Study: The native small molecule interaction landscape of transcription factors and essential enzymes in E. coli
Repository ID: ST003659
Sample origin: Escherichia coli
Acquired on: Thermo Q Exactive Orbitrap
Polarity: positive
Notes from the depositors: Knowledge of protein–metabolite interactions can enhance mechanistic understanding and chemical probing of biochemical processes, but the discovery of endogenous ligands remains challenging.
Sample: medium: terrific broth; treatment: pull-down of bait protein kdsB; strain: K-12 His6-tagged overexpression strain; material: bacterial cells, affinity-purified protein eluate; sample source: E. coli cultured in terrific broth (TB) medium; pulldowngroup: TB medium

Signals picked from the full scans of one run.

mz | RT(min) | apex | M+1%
200.980 | 2.15 | 6.2e4 | -
261.883 | 2.15 | 6.0e4 | -
201.069 | 2.15 | 4.0e4 | -
302.034 | 2.18 | 6.9e4 | -
160.901 | 2.18 | 6.3e4 | -
396.847 | 2.20 | 7.7e4 | -
334.873 | 2.20 | 5.4e4 | -
156.918 | 2.22 | 2.5e4 | -
116.107 | 2.26 | 4.0e4 | -
322.171 | 2.28 | 3.9e4 | -
170.177 | 2.28 | 2.9e4 | -
219.085 | 2.35 | 3.5e4 | -
235.331 | 2.37 | 5.5e4 | -
198.039 | 2.37 | 3.0e4 | -
327.855 | 2.39 | 5.9e4 | -
233.043 | 2.39 | 4.9e4 | -
176.057 | 2.41 | 4.3e4 | -
222.962 | 2.43 | 3.9e4 | -
139.988 | 2.43 | 2.7e4 | -
203.242 | 2.45 | 8.7e4 | -
105.131 | 2.45 | 3.2e4 | -
303.103 | 2.47 | 5.6e4 | -
302.228 | 2.47 | 5.6e4 | -
1391.371 | 2.47 | 4.5e4 | -
295.168 | 2.50 | 4.4e4 | -
368.006 | 2.50 | 3.1e4 | -
457.996 | 2.52 | 3.0e4 | -
242.028 | 2.54 | 7.2e4 | -
363.197 | 2.54 | 3.5e4 | -
279.084 | 2.56 | 8.3e4 | -
180.901 | 2.56 | 3.7e4 | -
156.918 | 2.56 | 3.4e4 | -
115.964 | 2.58 | 8.7e4 | -
669.923 | 2.58 | 4.0e4 | -
160.901 | 2.58 | 3.7e4 | -
261.883 | 2.60 | 4.9e4 | -
339.007 | 2.60 | 4.4e4 | -
258.023 | 2.62 | 5.3e4 | -
338.009 | 2.62 | 3.9e4 | -
118.151 | 2.62 | 3.3e4 | -
224.257 | 2.65 | 2.6e4 | -
218.045 | 2.67 | 4.2e4 | -
139.987 | 2.67 | 3.9e4 | -
134.117 | 2.69 | 4.5e4 | -
159.149 | 2.69 | 4.2e4 | -
298.017 | 2.75 | 6.9e4 | -
217.084 | 2.75 | 5.0e4 | -
116.107 | 2.75 | 3.1e4 | -
118.225 | 2.75 | 2.9e4 | -
232.044 | 2.75 | 2.9e4 | -
303.103 | 2.77 | 4.4e4 | -
364.189 | 2.84 | 8.2e4 | -
201.069 | 2.84 | 4.5e4 | -
120.131 | 2.84 | 3.2e4 | -
575.112 | 2.86 | 5.9e4 | -
146.153 | 2.86 | 4.9e4 | -
509.140 | 2.86 | 4.2e4 | -
415.131 | 2.86 | 3.6e4 | -
261.073 | 2.88 | 8.1e4 | -
199.073 | 2.90 | 8.2e4 | -
202.216 | 2.92 | 5.4e4 | -
367.148 | 2.92 | 4.0e4 | -
137.115 | 2.95 | 4.6e4 | -
117.959 | 2.97 | 6.3e4 | -
287.064 | 2.99 | 5.8e4 | -
443.973 | 2.99 | 5.4e4 | -
338.009 | 2.99 | 4.0e4 | -
120.138 | 3.03 | 8.6e4 | -
319.189 | 3.03 | 4.8e4 | -
1391.373 | 3.03 | 4.5e4 | -
260.063 | 3.03 | 4.2e4 | -
192.052 | 3.05 | 8.8e4 | -
339.007 | 3.05 | 3.6e4 | -
235.138 | 3.09 | 7.6e4 | -
553.129 | 3.09 | 6.9e4 | -
186.221 | 3.09 | 6.4e4 | -
877.817 | 3.09 | 4.5e4 | -
204.246 | 3.09 | 4.4e4 | -
317.219 | 3.09 | 4.4e4 | -
224.257 | 3.09 | 4.1e4 | -
240.221 | 3.09 | 4.1e4 | -
309.168 | 3.12 | 4.5e4 | -
134.117 | 3.12 | 2.8e4 | -
132.138 | 3.14 | 7.1e4 | -
302.034 | 3.18 | 5.9e4 | -
180.101 | 3.18 | 3.9e4 | -
509.140 | 3.20 | 6.6e4 | -
329.246 | 3.22 | 4.5e4 | -
350.158 | 3.24 | 4.4e4 | -
158.985 | 3.27 | 7.1e4 | -
220.246 | 3.27 | 6.6e4 | -
541.979 | 3.27 | 4.1e4 | -
118.225 | 3.27 | 3.5e4 | -
129.957 | 3.27 | 3.4e4 | -
117.959 | 3.29 | 3.8e4 | -
709.185 | 3.35 | 5.8e4 | -
292.180 | 3.37 | 5.7e4 | -
367.148 | 3.37 | 5.2e4 | -
575.111 | 3.39 | 6.9e4 | -
414.033 | 3.39 | 3.6e4 | -
338.009 | 3.44 | 4.5e4 | -
139.987 | 3.48 | 5.0e4 | -
377.178 | 3.48 | 4.0e4 | -
241.230 | 3.50 | 5.3e4 | -
372.285 | 3.52 | 6.4e4 | -
118.259 | 3.52 | 3.7e4 | -
603.953 | 3.54 | 5.0e4 | -
155.117 | 3.54 | 4.9e4 | -
317.218 | 3.56 | 5.5e4 | -
367.148 | 3.56 | 5.0e4 | -
341.995 | 3.56 | 4.4e4 | -
272.233 | 3.56 | 3.5e4 | -
196.070 | 3.56 | 3.1e4 | -
105.131 | 3.56 | 2.9e4 | -
240.221 | 3.59 | 5.7e4 | -
298.017 | 3.59 | 5.1e4 | -
415.132 | 3.59 | 4.3e4 | -
329.244 | 3.63 | 5.6e4 | -
159.149 | 3.63 | 3.4e4 | -
204.251 | 3.65 | 7.8e4 | -
381.190 | 3.65 | 4.1e4 | -
404.179 | 3.65 | 3.7e4 | -
151.131 | 3.71 | 3.3e4 | -
252.119 | 3.73 | 5.1e4 | -
521.095 | 3.73 | 3.9e4 | -
152.070 | 3.73 | 3.8e4 | -
118.225 | 3.73 | 3.7e4 | -
324.169 | 3.91 | 4.0e4 | -
292.180 | 3.93 | 6.5e4 | -
531.148 | 3.99 | 6.9e4 | -
139.988 | 3.99 | 3.5e4 | -
181.100 | 4.01 | 4.9e4 | -
241.230 | 4.03 | 4.6e4 | -
118.092 | 4.03 | 4.6e4 | -
659.094 | 4.03 | 3.4e4 | -
226.904 | 4.10 | 4.6e4 | -
341.995 | 4.12 | 4.4e4 | -
329.246 | 4.12 | 4.4e4 | -
377.178 | 4.14 | 4.8e4 | -
309.168 | 4.16 | 5.6e4 | -
132.138 | 4.18 | 4.7e4 | -
121.130 | 4.20 | 3.4e4 | -
304.096 | 4.23 | 5.8e4 | -
877.818 | 4.23 | 4.7e4 | -
240.221 | 4.27 | 5.5e4 | -
177.055 | 4.27 | 4.1e4 | -
224.257 | 4.27 | 3.9e4 | -
319.167 | 4.27 | 3.8e4 | -
293.172 | 4.27 | 3.4e4 | -
152.070 | 4.31 | 5.2e4 | -
118.020 | 4.31 | 3.4e4 | -
203.243 | 4.33 | 7.9e4 | -
238.245 | 4.33 | 6.4e4 | -
1391.374 | 4.33 | 6.1e4 | -
186.911 | 4.35 | 5.3e4 | -
180.101 | 4.35 | 4.1e4 | -
709.185 | 4.37 | 5.7e4 | -
118.259 | 4.37 | 4.9e4 | -
159.149 | 4.40 | 6.1e4 | -
493.407 | 4.40 | 4.8e4 | -
181.131 | 4.40 | 4.5e4 | -
295.237 | 4.46 | 6.3e4 | -
117.986 | 4.50 | 5.4e4 | -
115.964 | 4.54 | 4.9e4 | -
224.257 | 4.57 | 4.4e4 | -
553.130 | 4.59 | 7.4e4 | -
319.167 | 4.59 | 5.5e4 | -
520.291 | 4.61 | 4.4e4 | -
459.111 | 4.63 | 4.2e4 | -
183.185 | 4.65 | 4.0e4 | -
497.988 | 4.69 | 5.3e4 | -
121.130 | 4.69 | 4.0e4 | -
202.216 | 4.72 | 4.1e4 | -
186.911 | 4.74 | 7.1e4 | -
341.996 | 4.74 | 6.1e4 | -
453.228 | 4.74 | 3.1e4 | -
404.179 | 4.76 | 8.0e4 | -
468.331 | 4.76 | 6.8e4 | -
240.221 | 4.78 | 4.3e4 | -
180.101 | 4.78 | 4.0e4 | -
132.138 | 4.80 | 5.0e4 | -
118.020 | 4.80 | 3.7e4 | -
399.160 | 4.82 | 4.7e4 | -
352.031 | 4.89 | 5.8e4 | -
329.246 | 4.89 | 4.3e4 | -
493.406 | 4.89 | 3.5e4 | -
317.218 | 4.93 | 3.6e4 | -
459.110 | 4.97 | 4.8e4 | -
181.131 | 4.97 | 4.2e4 | -
202.216 | 5.03 | 2.9e4 | -
877.818 | 5.06 | 5.6e4 | -
204.250 | 5.06 | 4.6e4 | -
118.225 | 5.08 | 5.0e4 | -
186.221 | 5.12 | 7.3e4 | -
241.230 | 5.16 | 6.1e4 | -
355.196 | 5.18 | 4.3e4 | -
317.210 | 5.20 | 5.1e4 | -
159.149 | 5.20 | 4.2e4 | -
381.190 | 5.23 | 5.7e4 | -
118.020 | 5.25 | 3.8e4 | -
493.407 | 5.25 | 3.7e4 | -
183.149 | 5.27 | 8.5e4 | -
194.117 | 5.29 | 3.8e4 | -
709.185 | 5.33 | 5.4e4 | -
126.127 | 5.35 | 5.1e4 | -
202.216 | 5.39 | 5.1e4 | -
317.219 | 5.39 | 5.1e4 | -
369.150 | 5.44 | 7.7e4 | -
121.130 | 5.48 | 5.2e4 | -
419.118 | 5.50 | 7.1e4 | -
363.147 | 5.52 | 7.5e4 | -
525.082 | 5.52 | 6.6e4 | -
377.178 | 5.54 | 7.9e4 | -
342.197 | 5.54 | 6.9e4 | -
366.149 | 5.54 | 6.9e4 | -
204.251 | 5.54 | 6.7e4 | -
459.111 | 5.59 | 8.5e4 | -
514.252 | 5.63 | 5.3e4 | -
117.986 | 5.63 | 5.1e4 | -
118.151 | 5.65 | 7.5e4 | -
709.184 | 5.67 | 5.5e4 | -
181.130 | 5.73 | 7.2e4 | -
184.888 | 5.73 | 4.6e4 | -
168.945 | 5.75 | 8.6e4 | -
218.189 | 5.75 | 8.5e4 | -
329.246 | 5.75 | 8.3e4 | -
326.053 | 5.75 | 8.0e4 | -
164.143 | 5.78 | 6.8e4 | -
341.996 | 5.78 | 5.6e4 | -
202.216 | 5.80 | 4.5e4 | -
531.148 | 5.80 | 3.9e4 | -
197.164 | 5.82 | 6.6e4 | -
118.259 | 5.82 | 5.8e4 | -
419.118 | 5.82 | 5.6e4 | -
208.938 | 5.84 | 6.0e4 | -
274.909 | 5.86 | 7.7e4 | -
232.087 | 5.86 | 4.4e4 | -
525.082 | 5.88 | 5.8e4 | -
553.129 | 5.88 | 4.3e4 | -
156.078 | 5.92 | 6.6e4 | -
137.115 | 5.92 | 5.3e4 | -
180.101 | 5.92 | 4.4e4 | -
364.187 | 5.95 | 6.4e4 | -
203.243 | 5.97 | 7.8e4 | -
241.230 | 5.97 | 5.8e4 | -
152.070 | 5.97 | 4.8e4 | -
181.100 | 5.97 | 4.2e4 | -
287.232 | 6.03 | 6.4e4 | -
157.988 | 6.03 | 5.1e4 | -
377.178 | 6.05 | 7.4e4 | -
342.197 | 6.09 | 7.3e4 | -
120.138 | 6.09 | 7.0e4 | -
453.227 | 6.18 | 4.4e4 | -
202.216 | 6.20 | 3.3e4 | -
709.183 | 6.22 | 4.9e4 | -
324.169 | 6.28 | 5.5e4 | -
180.101 | 6.30 | 7.1e4 | -
152.070 | 6.30 | 5.6e4 | -
877.817 | 6.33 | 6.3e4 | -
402.110 | 6.39 | 5.4e4 | -
317.219 | 6.45 | 6.8e4 | -
363.131 | 6.49 | 7.1e4 | -
368.151 | 6.49 | 6.9e4 | -
445.125 | 6.51 | 6.8e4 | -
362.133 | 6.51 | 6.6e4 | -
329.246 | 6.58 | 6.4e4 | -
401.109 | 6.58 | 5.1e4 | -
241.230 | 6.60 | 6.0e4 | -
293.243 | 6.62 | 8.2e4 | -
400.110 | 6.62 | 7.5e4 | -
255.219 | 6.62 | 6.6e4 | -
298.215 | 6.62 | 6.4e4 | -
490.328 | 6.66 | 8.3e4 | -
164.143 | 6.72 | 8.3e4 | -
445.125 | 6.74 | 7.9e4 | -
483.382 | 6.74 | 6.5e4 | -
379.126 | 6.76 | 6.8e4 | -
128.953 | 6.78 | 8.9e4 | -
292.180 | 6.80 | 7.0e4 | -
180.101 | 6.97 | 7.3e4 | -
499.392 | 7.03 | 7.2e4 | -
397.137 | 7.03 | 6.8e4 | -
164.143 | 7.09 | 8.8e4 | -
363.132 | 7.33 | 8.6e4 | -
180.097 | 7.37 | 8.5e4 | -
390.285 | 7.39 | 8.8e4 | -
405.277 | 7.61 | 8.8e4 | -
